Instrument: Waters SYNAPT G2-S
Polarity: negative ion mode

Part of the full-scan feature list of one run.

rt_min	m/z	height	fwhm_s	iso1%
10.43	195.906	3.1e2	7	-
10.46	199.851	4.6e2	24	-
10.46	930.590	3.8e2	9	-
10.46	1004.510	3.6e2	16	98
10.46	937.529	2.9e2	12	-
10.48	144.923	1.0e3	101	-
10.48	973.565	3.1e2	14	-
10.50	906.579	3.8e2	11	-
10.51	910.524	3.2e2	5	-
10.53	233.973	3.2e2	6	-
10.55	803.583	4.0e2	26	-
10.55	289.976	3.2e2	26	-
10.57	864.619	3.2e2	4	-
10.58	379.269	3.8e2	16	-
10.60	905.583	6.1e2	10	-
10.60	826.562	5.0e2	13	-
10.62	377.162	8.9e2	7	-
10.62	369.303	5.6e2	4	-
10.62	327.128	5.0e2	15	-
10.65	297.154	5.3e3	15	18
10.65	409.100	4.8e2	8	-
10.65	599.322	3.4e2	25	-
10.68	279.164	5.4e3	12	17
10.68	283.265	2.2e3	4	19
10.68	381.196	2.1e3	4	-
10.68	411.186	1.2e3	4	-
10.68	280.975	5.9e2	11	-
10.68	391.226	5.5e2	34	-
10.68	395.190	4.1e2	3	-
10.68	217.854	4.0e2	10	-
10.68	135.895	3.3e2	12	-
10.70	409.312	3.7e3	4	33
10.70	409.206	8.6e2	6	23
10.70	118.925	4.9e2	24	-
10.70	453.395	4.4e2	9	-
10.71	321.173	4.2e2	11	-
10.73	267.144	4.1e2	14	-
10.73	179.883	3.1e2	5	-
10.75	136.891	8.1e2	101	-
10.75	936.515	3.4e2	14	-
10.78	529.071	3.3e2	12	-
10.80	186.929	2.9e2	15	-
10.85	421.189	5.5e2	10	-
10.88	383.318	8.9e2	4	-
10.93	465.216	3.7e2	14	-
10.93	377.250	3.2e2	11	-
10.93	174.001	2.9e2	7	-
10.95	521.154	4.6e2	11	33
10.95	802.573	3.5e2	11	-
10.97	100.933	1.2e3	76	-
10.98	323.191	2.0e3	9	16
10.98	489.214	8.0e2	9	-
10.98	411.095	3.7e2	16	-
10.98	828.575	3.4e2	16	-
11.01	379.157	8.9e2	16	32
11.01	393.106	6.2e2	11	-
11.01	438.960	4.7e2	19	-
11.01	377.141	4.4e2	7	-
11.01	461.092	3.1e2	9	-
11.01	101.933	3.1e2	17	-
11.03	441.254	3.4e3	10	23
11.03	361.168	1.6e3	9	31
11.03	433.099	4.9e2	9	-
11.03	828.585	4.0e2	9	-
11.03	862.588	3.3e2	7	-
11.05	802.564	6.2e2	21	52
11.05	351.138	5.0e2	11	-
11.06	485.281	2.0e3	11	30
11.06	275.170	5.0e2	12	-
11.08	467.284	7.2e2	9	-
11.08	468.285	3.6e2	8	-
11.08	244.974	3.4e2	5	-
11.10	573.337	5.4e2	8	33
11.11	529.307	1.3e3	11	29
11.11	421.224	4.8e2	8	-
11.11	354.205	3.8e2	7	-
11.11	118.926	2.9e2	9	-
11.11	236.963	2.9e2	8	-
11.13	573.333	4.1e2	12	44
11.17	100.933	1.0e3	103	-
11.17	117.928	7.0e2	7	-
11.19	377.247	3.3e2	48	-
11.21	367.217	1.2e3	11	25
11.23	381.170	3.8e2	7	32
11.23	233.973	3.2e2	23	-
11.23	778.504	3.2e2	13	-
11.28	253.049	3.1e2	14	-
11.30	776.500	1.2e3	14	66
11.35	411.243	8.8e2	10	35
11.35	254.960	3.2e2	7	-
11.38	128.928	5.9e2	21	-
11.38	255.233	3.5e2	25	-
11.39	307.195	1.6e3	14	21
11.39	183.011	3.8e2	8	-
11.41	405.194	4.0e2	14	-
11.43	391.226	7.5e2	65	40
11.45	393.172	8.5e2	19	28
11.45	425.110	3.8e2	16	-
11.46	207.994	3.7e2	39	-
11.46	264.934	3.3e2	24	-
11.48	455.270	4.3e2	9	-
11.50	397.333	1.2e3	4	-
11.50	362.238	3.2e2	13	-
11.50	306.919	2.9e2	16	-
11.53	667.516	3.3e2	12	-
11.58	836.587	1.2e3	22	-
11.59	222.841	2.9e2	14	-
11.59	209.079	2.9e2	9	-
11.61	213.977	3.7e2	9	-
11.63	411.221	1.0e3	5	36
11.65	381.232	3.4e3	13	24
11.66	349.207	5.5e2	19	-
11.68	838.597	6.0e2	13	-
11.70	417.239	3.1e2	20	-
11.74	417.243	2.9e2	23	-
11.81	422.984	9.3e2	22	-
11.81	382.174	3.1e2	7	-
11.83	425.259	1.7e3	11	19
11.83	351.222	5.8e2	14	-
11.83	333.007	4.1e2	21	-
11.85	321.211	3.0e3	14	18
11.86	411.350	4.0e2	6	-
11.86	209.081	3.3e2	13	-
11.86	389.197	2.9e2	7	-
11.90	255.233	3.5e2	49	-
11.90	812.583	3.3e2	14	55
11.90	599.324	3.3e2	14	-
11.90	233.977	3.2e2	22	-
11.90	341.198	2.9e2	17	-
11.94	339.201	4.6e3	27	-
11.94	266.151	5.0e2	44	-
11.94	129.976	4.7e2	39	-
11.94	322.215	4.5e2	5	-
11.96	407.188	4.2e2	19	-
11.96	259.994	3.8e2	9	-
11.98	481.301	4.0e2	10	-
11.99	340.204	1.1e3	24	-
11.99	469.285	7.0e2	15	42
11.99	836.592	5.0e2	6	-
12.01	401.002	3.6e2	25	-
12.03	121.030	4.5e2	7	-
12.03	737.594	4.0e2	5	-
12.03	812.592	3.0e2	18	-
12.05	236.960	4.0e2	11	-
12.06	513.312	3.5e2	18	-
12.11	335.227	4.1e2	16	-
12.11	206.986	3.0e2	22	-
12.13	395.248	4.5e2	12	-
12.14	200.995	6.8e2	46	-
12.14	193.087	5.0e2	17	-
12.16	838.603	3.6e2	10	-
12.21	233.973	3.8e2	16	-
12.25	333.008	5.4e2	26	-
12.25	215.994	3.6e2	12	-
12.29	102.957	4.2e2	10	-
12.29	837.593	3.4e2	10	-
12.29	244.976	3.2e2	24	-
12.31	187.098	5.4e2	14	-
12.31	206.479	4.2e2	16	-
12.33	144.045	4.2e2	38	-
12.33	439.274	3.0e2	10	-
12.34	365.237	8.2e2	11	21
12.34	450.921	3.3e2	46	-
12.36	224.002	8.5e2	52	-
12.36	337.040	3.8e2	6	-
12.36	353.032	3.2e2	14	-
12.39	289.974	6.8e2	60	-
12.39	381.231	3.2e2	27	-
12.41	296.948	4.5e2	34	-
12.41	397.227	3.8e2	54	-
12.41	209.080	3.6e2	29	-
12.41	441.254	2.9e2	14	-
12.43	297.154	3.9e2	8	-
12.47	320.036	3.1e2	36	-
12.47	215.002	3.1e2	12	-
12.53	377.245	4.2e2	5	-
12.53	440.958	3.0e2	14	-
12.56	836.591	5.9e2	12	29
12.56	353.201	5.7e2	22	-
12.56	270.930	4.4e2	8	-
12.56	640.630	3.5e2	7	-
12.58	640.624	4.5e2	8	54
12.58	166.502	3.0e2	23	-
12.59	401.001	5.0e2	8	-
12.61	231.016	3.9e2	5	-
12.63	333.008	5.6e2	40	-
12.68	439.960	4.3e2	26	-
12.68	208.990	4.2e2	5	-
12.68	428.962	3.2e2	3	-
12.69	283.265	3.2e2	15	-
12.71	425.365	1.3e3	7	28
12.71	356.161	1.0e3	37	-
12.71	525.294	3.0e2	4	-
12.73	409.263	3.4e2	14	-
12.74	341.143	6.1e2	19	-
12.76	381.174	6.1e2	27	-
12.76	384.192	5.9e2	32	-
12.78	194.906	4.6e2	31	-
12.81	465.306	6.0e2	29	32
12.84	233.978	4.0e2	7	-
12.88	470.947	3.0e2	14	-
12.91	244.976	3.6e2	17	-
12.94	439.252	5.7e2	6	30
12.96	118.924	3.3e2	19	-
13.00	157.012	3.3e2	21	-
13.04	208.992	3.7e2	11	-
13.04	332.925	2.9e2	10	-
13.06	695.550	5.0e2	19	-
13.08	102.956	3.8e2	24	-
13.16	367.159	3.6e2	11	-
13.18	379.159	2.9e2	10	-
13.21	233.974	4.4e2	16	-
13.21	209.080	3.7e2	14	-
13.22	129.975	4.9e2	18	-
13.24	200.986	1.2e3	33	-
13.24	309.175	9.3e2	12	33
13.24	439.380	6.4e2	4	-
13.26	865.507	4.2e2	13	-
13.26	294.182	3.5e2	11	-
13.28	232.976	3.2e3	5	10
13.28	160.018	1.9e3	3	-
13.28	270.932	9.4e2	4	-
13.28	121.029	9.1e2	4	-
13.28	149.994	7.0e2	4	-
13.28	353.201	5.7e2	10	-
13.28	266.151	5.5e2	24	-
13.28	168.989	5.3e2	9	-
13.28	201.496	5.1e2	8	-
13.28	176.013	4.5e2	4	-
13.28	279.165	3.9e2	7	-
13.28	415.227	3.5e2	11	-
13.28	238.835	3.5e2	4	-
13.28	297.153	3.5e2	16	-
13.29	258.992	5.3e3	6	11
13.29	438.979	5.2e3	3	-
13.29	401.001	4.7e3	3	-
13.29	134.894	4.5e3	4	-
13.29	252.043	4.0e3	3	-
13.29	333.008	4.0e3	3	-
13.29	353.034	4.0e3	3	14
13.29	215.992	3.9e3	3	-
13.29	454.954	3.8e3	3	-
13.29	268.038	3.7e3	3	-
13.29	349.003	3.6e3	3	-
13.29	320.037	3.0e3	3	-
13.29	269.045	2.6e3	3	-
13.29	450.921	2.6e3	3	-
13.29	280.974	2.5e3	5	-
13.29	383.081	2.4e3	3	-
13.29	470.948	2.3e3	4	-
13.29	434.947	2.2e3	3	-
13.29	253.050	2.1e3	3	-
13.29	214.975	2.0e3	4	-
13.29	206.986	2.0e3	3	-
13.29	254.958	1.9e3	5	-
13.29	336.032	1.8e3	3	-
13.29	466.916	1.5e3	3	-
13.29	436.963	1.5e3	3	-
13.29	485.020	1.4e3	4	-
13.29	354.990	1.4e3	4	-
13.29	199.007	1.3e3	4	-
13.29	214.965	1.3e3	5	-
13.29	370.965	1.1e3	4	-
13.29	296.948	1.1e3	4	-
13.29	135.970	8.6e2	13	-
13.29	386.958	8.5e2	3	-
13.29	230.996	8.5e2	4	-
13.29	367.014	8.3e2	3	-
13.29	208.991	7.7e2	4	-
13.29	248.973	6.4e2	6	-
13.29	117.928	5.8e2	8	-
13.29	541.031	5.7e2	11	-
13.29	452.994	5.4e2	3	-
13.29	534.903	5.3e2	4	-
13.29	322.947	4.9e2	4	-
13.29	403.000	4.7e2	4	-
13.29	183.003	4.5e2	5	-
13.29	597.309	4.0e2	4	-
13.29	179.035	4.0e2	4	-
13.29	212.985	3.2e2	8	-
13.31	186.929	7.6e2	5	-
13.31	636.821	6.7e2	6	-
13.31	599.322	5.8e2	5	-
13.33	571.290	2.2e3	5	31
13.33	409.238	5.3e2	9	-
13.34	192.929	3.0e3	4	-
13.34	390.876	7.3e2	7	-
13.36	130.966	5.4e3	5	-
13.36	319.890	1.5e3	4	-
13.36	146.923	6.5e2	5	-
13.36	955.459	6.3e2	11	-
13.36	178.949	5.0e2	6	-
13.36	468.819	4.3e2	10	-
13.39	450.845	4.5e2	15	-
13.39	145.942	3.5e2	10	-
13.42	164.927	6.3e2	13	-
13.44	116.928	1.1e3	13	-
13.44	144.923	3.3e2	5	-
13.46	310.858	8.5e2	8	-
13.46	232.976	5.5e2	14	-
13.46	170.871	5.5e2	10	-
13.46	121.029	4.6e2	14	-
13.46	324.863	4.1e2	20	-
13.46	321.892	3.4e2	17	-
13.48	166.000	9.2e2	8	-
13.48	200.986	6.4e2	9	-
13.48	186.856	4.1e2	13	-
13.48	312.857	4.1e2	11	-
13.48	138.907	3.3e2	7	-
13.48	160.018	3.1e2	7	-
13.49	205.978	1.5e3	8	18
13.49	200.995	7.5e2	5	-
13.49	422.984	6.9e2	8	-
13.49	476.777	6.8e2	9	-
13.49	162.839	6.3e2	8	-
13.49	335.861	5.9e2	8	-
13.49	328.829	5.8e2	9	-
13.49	136.910	5.8e2	10	-
13.49	160.842	5.6e2	6	-
13.49	330.807	5.2e2	8	-
13.49	184.877	5.1e2	7	-
13.49	484.791	4.1e2	10	-
13.49	231.014	4.1e2	11	-
13.49	215.002	3.8e2	10	-
13.49	320.037	3.7e2	7	-
13.49	318.891	3.5e2	5	-
13.49	294.870	3.1e2	12	-
13.51	336.859	4.4e3	8	9
13.51	320.887	2.8e3	13	8
13.51	102.948	2.2e3	11	-
13.51	180.900	1.8e3	8	-
13.51	194.905	1.6e3	16	-
13.51	207.994	1.1e3	9	-
13.51	326.830	1.1e3	5	-
13.51	466.818	9.5e2	11	-
13.51	554.720	9.1e2	4	-
13.51	321.044	7.8e2	8	-
13.51	482.791	7.1e2	9	-
13.51	334.864	6.7e2	5	-
13.51	206.973	5.0e2	11	-
13.51	172.867	4.8e2	6	-
13.51	215.991	4.6e2	7	-
13.51	188.932	4.2e2	10	-
13.51	196.921	4.0e2	9	-
13.51	148.900	3.3e2	14	-
13.51	440.761	3.3e2	11	-
13.51	252.043	3.0e2	6	-
13.51	231.932	2.9e2	19	-
13.53	146.938	4.0e3	10	-
13.53	152.895	2.0e3	27	-
13.53	340.836	1.8e3	10	15
13.53	196.885	1.2e3	38	16
13.53	213.976	1.1e3	8	17
13.53	342.815	1.1e3	10	17
13.53	262.859	9.2e2	10	-
13.53	240.911	7.7e2	13	-
13.53	276.896	7.6e2	14	-
13.53	173.997	6.9e2	9	-
13.53	326.842	6.6e2	12	-
13.53	188.934	6.6e2	5	-
13.53	308.864	5.9e2	10	-
13.53	298.824	5.7e2	7	-
13.53	294.831	5.3e2	12	-
13.53	182.897	4.9e2	10	-
13.53	166.910	4.7e2	16	-
13.53	612.749	4.6e2	5	-
13.53	486.767	4.5e2	9	-
13.53	292.869	4.3e2	10	-
13.53	218.869	4.1e2	10	-
13.53	187.941	3.6e2	20	-
13.53	296.846	3.6e2	9	-
13.53	332.786	3.4e2	5	-
13.53	472.833	3.3e2	7	-
13.53	410.806	3.1e2	7	-
13.53	305.861	2.9e2	11	-
13.54	150.915	1.2e3	13	-
13.54	408.789	7.8e2	8	-
13.54	303.862	6.0e2	10	-
13.54	453.784	3.8e2	9	-
13.54	258.916	3.2e2	11	-
13.54	132.868	3.0e2	10	-
13.57	411.979	1.4e3	19	-
13.57	263.866	8.3e2	16	-
13.57	264.873	4.3e2	28	-
13.57	408.824	3.7e2	12	-
13.59	307.856	1.1e3	15	-
13.64	134.865	4.8e2	14	-
13.66	101.940	5.6e2	37	-
13.68	352.855	5.0e2	18	-
13.69	217.861	3.7e2	16	-
13.73	145.930	2.6e3	35	-
13.73	235.926	1.3e3	29	-
13.73	180.973	4.2e2	18	-
13.76	168.889	8.5e2	21	-
13.76	207.931	6.1e2	34	-
13.76	371.841	4.1e2	22	-
13.76	289.885	3.0e2	29	-
13.77	195.912	5.5e2	17	-
13.82	358.810	4.2e2	20	-
13.84	151.923	4.2e2	24	-
